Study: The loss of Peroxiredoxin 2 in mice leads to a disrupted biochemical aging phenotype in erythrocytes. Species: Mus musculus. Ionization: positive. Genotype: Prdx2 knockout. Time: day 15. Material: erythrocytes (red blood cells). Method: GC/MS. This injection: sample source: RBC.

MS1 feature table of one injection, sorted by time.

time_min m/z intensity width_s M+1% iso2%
3.03 250.5 1.2e5 1 - -
3.03 262.0 6.0e4 1 - -
3.03 249.9 1.2e5 3 - -
3.04 252.4 2.4e5 3 - -
3.04 230.1 9.3e4 1 - -
3.05 280.3 6.3e4 3 - -
3.06 203.0 2.5e5 1 19 -
3.06 209.1 1.2e5 1 - -
3.06 214.8 9.6e4 1 - -
3.10 90.3 6.6e4 2 - -
3.10 97.1 6.0e4 2 - -
3.10 184.8 1.5e5 2 - -
3.11 114.5 9.9e4 2 - -
3.11 205.8 7.6e4 4 - -
3.11 166.1 1.9e5 1 18 20
3.11 282.1 9.4e4 6 - -
3.11 265.1 6.0e4 2 - -
3.12 146.0 1.9e5 3 - -
3.12 159.2 1.8e5 1 - -
3.12 128.3 9.6e4 2 - -
3.12 142.2 9.0e4 2 - -
3.12 67.7 6.5e4 2 - -
3.12 127.4 5.9e4 2 - -
3.13 127.9 1.4e5 1 - -
3.13 99.0 8.2e4 2 - -
3.14 121.0 8.0e4 3 - -
3.14 221.2 6.9e4 1 - -
3.15 150.1 1.9e5 1 - -
3.15 243.2 1.8e5 1 - -
3.15 68.1 9.8e4 2 - -
3.15 124.0 5.9e4 1 - -
3.15 104.8 9.1e4 2 - -
3.15 169.7 6.2e4 2 - -
3.16 194.9 6.9e4 2 - -
3.16 99.2 7.6e4 3 - -
3.16 143.3 6.3e4 2 - -
3.17 98.3 6.4e4 1 - -
3.17 53.2 6.9e4 3 - -
3.18 118.0 7.3e4 4 - -
3.18 145.4 2.4e5 2 - -
